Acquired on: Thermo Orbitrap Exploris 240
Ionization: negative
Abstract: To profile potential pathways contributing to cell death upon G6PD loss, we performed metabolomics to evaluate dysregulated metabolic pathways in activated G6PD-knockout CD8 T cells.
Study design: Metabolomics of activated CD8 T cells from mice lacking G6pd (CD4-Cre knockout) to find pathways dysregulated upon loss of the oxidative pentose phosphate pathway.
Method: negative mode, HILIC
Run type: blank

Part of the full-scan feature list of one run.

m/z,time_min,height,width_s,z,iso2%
263.012,10.25,1.1e4,46,-,-
264.979,10.25,9.9e3,52,-,-
410.825,10.25,9.4e3,60,-,-
238.889,10.25,8.8e3,37,-,-
404.970,10.25,7.8e3,27,-,-
236.992,10.25,7.8e3,30,-,-
258.909,10.25,6.7e3,63,-,-
258.987,10.25,6.6e3,20,-,-
158.989,10.25,6.6e3,60,-,-
372.869,10.25,6.4e3,35,-,-
275.966,10.25,6.3e3,52,-,-
155.874,10.25,6.3e3,25,-,-
199.007,10.25,6.1e3,56,-,-
117.004,10.25,6.0e3,40,-,-
345.015,10.25,5.9e3,49,-,-
134.865,10.25,5.8e3,20,-,-
381.009,10.25,5.4e3,11,-,-
227.916,10.25,5.4e3,28,-,-
384.950,10.25,5.1e3,40,-,-
198.965,10.25,5.1e3,73,-,-
300.893,10.25,5.0e3,20,-,-
417.855,10.25,4.9e3,30,-,-
297.243,10.25,4.4e3,266,-,-
221.958,10.25,4.1e3,6,-,-
336.888,10.25,3.7e3,10,-,-
233.085,10.25,3.6e3,18,-,-
516.951,10.25,3.5e3,22,-,-
222.915,10.28,6.8e4,51,-,-
75.009,10.28,6.2e4,23,-,-
202.987,10.28,3.7e4,28,-,-
346.928,10.28,2.4e4,49,-,-
328.984,10.28,2.0e4,65,-,-
299.006,10.28,1.6e4,18,-,-
159.015,10.28,1.5e4,42,-,-
362.960,10.28,1.5e4,51,-,-
238.913,10.28,1.4e4,54,-,-
241.018,10.28,1.4e4,33,-,-
338.998,10.28,1.4e4,23,-,-
302.948,10.28,1.3e4,132,-,-
220.996,10.28,1.2e4,23,-,-
386.921,10.28,1.2e4,40,-,-
121.016,10.28,1.2e4,59,-,-
317.977,10.28,1.1e4,25,-,-
230.924,10.28,8.8e3,37,-,-
134.961,10.28,8.6e3,27,-,-
323.021,10.28,7.9e3,28,-,-
193.963,10.28,7.7e3,51,-,-
247.912,10.28,7.0e3,27,-,-
444.963,10.28,6.9e3,39,-,-
313.946,10.28,6.4e3,23,-,-
410.987,10.28,6.3e3,65,-,-
321.153,10.28,6.2e3,40,-,-
288.940,10.28,6.2e3,61,-,-
255.901,10.28,6.2e3,23,-,-
333.886,10.28,5.9e3,39,-,-
322.862,10.28,5.8e3,18,-,-
296.931,10.28,5.8e3,40,-,-
365.031,10.28,5.7e3,22,-,-
216.996,10.28,5.6e3,18,-,-
217.009,10.28,5.6e3,25,-,-
450.817,10.28,5.3e3,44,-,-
244.923,10.28,5.3e3,27,-,-
388.834,10.28,5.0e3,22,-,-
492.828,10.28,5.0e3,37,-,-
492.885,10.28,4.8e3,20,-,-
346.845,10.28,4.6e3,17,-,-
224.803,10.28,4.4e3,25,-,-
177.968,10.28,4.4e3,20,-,-
357.969,10.28,4.4e3,25,-,-
256.938,10.28,4.2e3,22,-,-
160.977,10.28,4.2e3,12,-,-
388.993,10.28,4.1e3,20,-,-
510.934,10.28,4.0e3,10,-,-
225.149,10.28,4.0e3,215,-,-
364.901,10.28,3.9e3,18,-,-
311.946,10.28,3.7e3,7,-,-
228.958,10.31,6.0e4,47,-,-
181.013,10.31,3.8e4,13,-,-
128.035,10.31,2.9e4,15,-,-
71.014,10.31,1.8e4,8,-,-
266.905,10.31,1.4e4,32,-,-
140.966,10.31,1.4e4,28,-,-
344.853,10.31,1.2e4,51,-,-
88.004,10.31,1.1e4,34,-,-
206.937,10.31,1.0e4,25,-,-
306.897,10.31,9.2e3,42,-,-
306.990,10.31,8.8e3,37,-,-
189.008,10.31,7.9e3,37,-,-
516.788,10.31,5.8e3,35,-,-
344.958,10.31,5.8e3,46,-,-
397.858,10.31,5.7e3,54,-,-
238.969,10.31,5.7e3,40,-,-
256.890,10.31,5.3e3,13,-,-
341.937,10.31,4.9e3,44,-,-
299.927,10.31,4.6e3,30,-,-
215.906,10.31,4.1e3,67,-,-
223.072,10.31,3.8e3,77,-,-
338.907,10.31,3.7e3,25,-,-
214.985,10.31,3.4e3,20,-,-
198.954,10.33,7.4e4,292,-,-
184.968,10.33,5.9e4,128,-,-
250.940,10.33,5.4e4,68,-,-
246.930,10.33,2.5e4,51,-,-
156.943,10.33,2.4e4,44,-,-
141.021,10.33,2.2e4,10,-,-
244.931,10.33,1.2e4,35,-,-
141.022,10.33,1.1e4,18,-,-
222.968,10.33,1.1e4,63,-,-
215.129,10.33,1.0e4,25,-,-
280.899,10.33,9.3e3,39,-,-
364.886,10.33,6.3e3,44,-,-
334.922,10.33,6.0e3,65,-,-
450.980,10.33,4.7e3,44,-,-
227.082,10.33,4.0e3,67,-,-
266.913,10.36,1.6e4,72,-,-
135.045,10.36,9.3e3,20,-,-
272.934,10.36,7.1e3,46,-,-
125.900,10.36,7.0e3,12,-,-
346.982,10.36,4.8e3,32,-,-
347.850,10.39,3.3e3,12,-,-
129.019,10.42,4.1e4,7,-,-
90.971,10.42,4.0e4,39,-,-
132.982,10.42,2.1e4,37,-,-
199.061,10.42,6.4e3,14,-,-
102.019,10.42,6.1e3,18,-,-
259.119,10.42,5.8e3,16,-,-
143.035,10.42,4.5e3,26,-,-
273.925,10.42,4.2e3,162,-,-
201.113,10.45,4.9e4,9,-,-
188.914,10.45,6.8e3,54,-,-
243.124,10.45,6.4e3,14,-,-
196.061,10.45,6.0e3,10,-,-
105.019,10.48,6.3e4,9,-,-
103.999,10.48,2.8e4,16,-,-
154.966,10.48,2.1e4,7,-,-
132.030,10.48,1.8e4,17,-,-
98.025,10.48,1.1e4,9,-,-
163.061,10.48,9.9e3,15,-,-
142.051,10.48,6.2e3,70,-,-
171.066,10.50,9.0e4,9,1,-
153.000,10.50,2.1e4,7,-,-
187.061,10.50,1.9e4,23,-,-
149.045,10.50,1.6e4,9,-,-
127.076,10.50,1.2e4,9,-,-
231.087,10.50,9.8e3,10,-,-
80.012,10.50,9.6e3,100,-,-
245.103,10.50,8.2e3,12,-,-
122.022,10.50,6.2e3,288,-,-
177.040,10.50,6.1e3,9,-,-
182.009,10.50,5.8e3,7,-,-
231.124,10.50,5.7e3,19,-,-
213.077,10.50,5.4e3,59,-,-
245.139,10.50,4.2e3,12,-,-
118.016,10.50,4.0e3,32,-,-
217.108,10.53,1.3e4,12,-,-
135.030,10.53,1.2e4,10,-,-
233.066,10.53,9.8e3,9,-,-
111.020,10.53,6.6e3,17,-,-
247.119,10.53,4.8e3,7,-,-
229.072,10.53,3.9e3,9,-,-
163.026,10.53,3.6e3,10,-,-
145.027,10.53,3.4e3,10,-,-
215.092,10.56,1.3e4,14,-,-
203.092,10.56,8.4e3,12,-,-
201.077,10.56,7.8e3,48,-,-
217.071,10.56,6.7e3,10,-,-
201.040,10.56,6.1e3,10,-,-
233.103,10.56,5.6e3,9,-,-
272.883,10.56,4.9e3,25,-,-
275.114,10.56,3.8e3,7,-,-
114.935,10.56,3.7e3,47,-,-
219.087,10.56,3.6e3,9,-,-
173.082,10.59,6.7e4,9,-,-
157.050,10.59,2.3e4,9,-,-
189.077,10.59,1.7e4,18,-,-
72.993,10.59,1.2e4,28,-,-
117.929,10.59,1.0e4,25,-,-
180.066,10.59,9.1e3,34,-,-
316.890,10.59,4.7e3,25,-,-
346.901,10.59,4.2e3,163,-,-
210.088,10.59,3.9e3,19,-,-
262.929,10.59,3.9e3,88,-,-
197.020,10.59,3.8e3,9,-,-
114.980,10.62,6.7e3,240,-,-
442.834,10.62,5.4e3,143,-,-
258.150,10.62,3.7e3,72,-,-
384.942,10.62,3.4e3,46,-,-
215.056,10.65,1.0e4,19,-,-
188.945,10.65,5.4e3,156,-,-
234.158,10.65,4.7e3,343,-,-
267.090,10.65,4.3e3,100,-,-
434.855,10.65,3.8e3,16,-,-
296.908,10.65,3.6e3,23,-,-
418.325,10.68,4.1e3,79,-,-
273.917,10.68,4.0e3,84,-,-
441.253,10.71,4.3e3,114,-,-
253.144,10.71,3.4e3,61,-,-
143.916,10.74,3.1e4,79,-,-
244.875,10.74,7.5e3,30,-,-
71.012,10.74,4.6e3,59,-,-
337.206,10.74,4.1e3,93,-,-
213.149,10.74,3.6e3,29,-,-
159.066,10.77,1.5e4,20,-,-
230.936,10.77,3.9e3,81,-,-
246.963,10.77,3.7e3,54,-,-
406.869,10.80,1.0e4,205,-,-
324.941,10.80,6.5e3,145,-,-
188.935,10.80,5.9e3,56,-,-
120.017,10.80,5.4e3,175,-,-
297.904,10.80,3.9e3,31,-,-
367.874,10.80,3.5e3,45,-,-
520.811,10.80,3.4e3,18,-,-
265.075,10.83,3.7e4,237,-,-
359.891,10.83,8.7e3,160,-,-
311.169,10.83,5.5e3,146,-,-
86.025,10.83,4.5e3,170,-,-
173.118,10.83,4.0e3,162,-,-
165.020,10.86,1.0e4,13,-,-
304.994,10.89,6.7e3,150,-,-
422.842,10.89,4.3e3,23,-,-
298.914,10.92,3.7e4,146,-,-
362.906,10.92,1.3e4,165,-,-
205.159,10.92,1.0e4,81,-,-
316.879,10.92,7.1e3,113,-,-
197.994,10.92,5.5e3,207,-,-
295.907,10.92,5.4e3,210,-,-
222.927,10.92,5.2e3,185,-,-
197.097,10.92,4.7e3,187,-,-
219.940,10.92,4.4e3,74,-,-
111.025,10.92,4.2e3,41,-,-
266.151,10.92,4.2e3,47,-,-
96.985,10.92,4.0e3,146,-,-
198.032,10.92,3.8e3,256,-,-
354.877,10.92,3.5e3,34,-,-
101.061,10.95,3.0e4,261,-,-
129.092,10.95,1.2e4,273,-,-
234.932,10.95,1.1e4,172,-,-
277.931,10.95,9.2e3,152,-,-
358.880,10.95,8.5e3,146,-,-
242.961,10.95,8.2e3,158,-,-
460.847,10.95,5.5e3,163,-,-
145.971,10.95,5.4e3,93,-,-
336.870,10.95,5.0e3,139,-,-
200.945,10.95,4.6e3,148,-,-
248.895,10.95,4.3e3,116,-,-
81.046,10.95,3.9e3,65,-,-
179.989,10.95,3.9e3,68,-,-
233.085,10.95,3.8e3,218,-,-
215.015,10.95,3.7e3,20,-,-
224.981,10.95,3.4e3,41,-,-
241.001,10.98,8.6e3,143,-,-
376.862,10.98,5.0e3,146,-,-
145.014,10.98,4.8e3,14,-,-
325.184,10.98,4.5e3,84,-,-
276.932,11.01,5.4e4,155,-,-
319.899,11.01,9.3e3,143,-,-
264.160,11.01,7.7e3,312,-,-
278.997,11.01,7.2e3,152,-,-
322.950,11.01,6.7e3,148,-,-
278.929,11.01,6.0e3,174,-,-
242.221,11.01,4.2e3,70,-,-
381.231,11.01,3.7e3,59,-,-
344.865,11.01,3.7e3,116,-,-
320.896,11.04,3.7e4,146,-,-
194.940,11.04,2.2e4,172,-,-
220.936,11.04,1.8e4,152,-,-
426.860,11.04,1.7e4,158,-,-
159.009,11.04,1.2e4,175,-,-
138.999,11.04,9.6e3,118,-,-
260.929,11.04,8.2e3,141,-,-
299.913,11.04,6.2e3,143,-,-
158.009,11.04,5.3e3,25,-,-
207.945,11.04,5.2e3,184,-,-
284.965,11.04,4.0e3,68,-,-
196.900,11.04,3.5e3,45,-,-
219.175,11.07,1.4e4,165,-,-
398.873,11.07,1.2e4,155,1,-
175.061,11.07,1.2e4,22,-,-
322.885,11.07,6.6e3,52,-,-
257.925,11.07,3.7e3,58,-,-
145.979,11.07,3.7e3,13,-,-
417.322,11.10,1.5e4,231,-,-
258.921,11.10,1.5e4,153,-,-
278.922,11.10,7.4e3,155,-,-
302.928,11.10,6.5e3,153,-,-
361.909,11.10,4.5e3,155,-,-
458.839,11.10,3.9e3,29,-,-
390.929,11.10,3.5e3,43,-,-
275.935,11.13,1.2e4,153,-,-
197.958,11.13,9.2e3,160,-,-
297.917,11.13,8.6e3,146,-,-
218.976,11.13,8.5e3,143,-,-
166.051,11.13,5.7e3,294,-,-
384.924,11.13,4.6e3,136,-,-
532.824,11.13,4.3e3,143,-,-
199.954,11.13,3.9e3,136,-,-
520.811,11.13,3.5e3,20,-,-
484.902,11.13,3.4e3,14,-,-
361.887,11.16,5.7e3,152,-,-
258.969,11.16,4.2e3,52,-,-
118.016,11.16,4.2e3,13,-,-
241.965,11.16,4.1e3,139,-,-
167.071,11.16,3.9e3,34,-,-
420.855,11.19,1.6e4,165,-,-
74.962,11.19,5.0e3,138,-,-
262.872,11.19,4.0e3,74,-,-
213.077,11.19,3.9e3,41,-,-
380.905,11.19,3.9e3,129,-,-
215.129,11.19,3.3e3,32,-,-
121.016,11.22,1.1e4,31,-,-
188.935,11.22,5.3e3,16,-,-
466.852,11.22,5.2e3,162,-,-
425.863,11.22,5.1e3,139,-,-
202.999,11.22,4.7e3,157,-,-
366.875,11.22,3.4e3,18,-,-
222.990,11.22,3.4e3,36,-,-
71.014,11.25,4.6e3,68,-,-
296.908,11.25,3.4e3,43,-,-
312.823,11.25,3.4e3,58,-,-
96.977,11.28,2.1e4,162,-,-
87.045,11.28,1.8e4,170,-,-
384.886,11.28,4.9e3,163,-,-
424.880,11.28,4.8e3,90,-,-
396.867,11.28,4.7e3,63,-,-
362.942,11.28,4.6e3,81,-,-
268.963,11.28,3.4e3,74,-,-
196.994,11.31,6.6e4,208,-,-
402.898,11.31,1.4e4,159,-,-
173.045,11.31,1.3e4,18,-,-
244.961,11.31,3.6e3,49,-,-
407.858,11.31,3.4e3,27,-,-
157.123,11.34,5.5e4,464,-,-
143.108,11.34,3.0e4,446,-,-
300.904,11.34,2.0e4,174,-,-
250.145,11.34,1.7e4,621,-,-
94.982,11.34,1.6e4,14,-,-
161.045,11.34,1.5e4,16,-,-
113.989,11.34,3.8e3,43,-,-
360.888,11.37,3.1e4,157,-,-
262.983,11.37,7.3e3,77,-,-
321.895,11.37,6.0e3,160,-,-
143.035,11.37,4.2e3,48,-,-
342.921,11.37,4.1e3,52,-,-
282.911,11.40,6.9e3,172,-,-
116.035,11.40,3.7e3,38,-,-
298.924,11.43,4.6e3,167,-,-
322.885,11.43,4.5e3,29,-,-
382.907,11.43,4.4e3,50,-,-
344.853,11.46,4.0e3,11,-,-
456.834,11.46,3.6e3,63,-,-
168.030,11.49,3.6e3,14,-,-
188.943,11.52,1.3e4,14,-,-
165.020,11.52,1.1e4,23,-,-
348.882,11.52,6.4e3,164,-,-
162.999,11.52,5.4e3,167,-,-
217.108,11.52,4.2e3,79,-,-
111.025,11.52,4.0e3,38,-,-
115.076,11.55,4.3e4,177,-,-
258.978,11.55,1.6e4,7,-,-
221.030,11.55,1.1e4,159,-,-
324.921,11.55,4.8e3,174,-,-
145.979,11.55,4.4e3,32,-,-
294.930,11.58,6.4e3,209,-,-
118.016,11.58,3.7e3,89,-,-
131.035,11.61,1.9e4,14,-,-
187.025,11.61,5.9e3,7,-,-
182.075,11.61,4.4e3,14,-,-
223.072,11.61,3.7e3,173,-,-
188.965,11.64,7.3e3,210,-,-
224.165,11.64,6.7e3,306,-,-
353.881,11.64,4.1e3,14,-,-
349.890,11.64,3.9e3,67,-,-
142.051,11.64,3.6e3,21,-,-
203.053,11.67,4.9e3,13,-,-
167.983,11.67,3.3e3,11,-,-
181.072,11.70,9.5e4,20,-,-
291.895,11.70,3.5e3,30,-,-
145.050,11.73,1.4e4,13,-,-
180.041,11.73,3.5e3,25,-,-
90.010,11.73,3.3e3,18,-,-
165.020,11.76,1.1e4,21,-,-
114.934,11.76,4.9e3,64,-,-
192.911,11.76,4.7e3,48,-,-
444.909,11.76,3.8e3,73,-,-
419.858,11.79,4.7e3,143,-,-
307.899,11.79,4.7e3,165,-,-
188.935,11.79,4.2e3,32,-,-
316.890,11.82,5.6e3,70,-,-
322.885,11.85,5.1e3,23,-,-
474.884,11.85,4.8e3,72,-,-
167.997,11.85,4.3e3,189,-,-
156.921,11.85,3.4e3,14,-,-
105.019,11.88,9.4e3,57,-,-
138.970,11.88,4.6e3,39,-,-
131.071,11.88,4.1e3,210,-,-
179.989,11.88,3.5e3,38,-,-
215.129,11.88,3.5e3,23,-,-
147.019,11.88,3.3e3,66,-,-
125.900,11.91,5.1e3,20,-,-
140.987,11.94,9.6e3,57,-,-
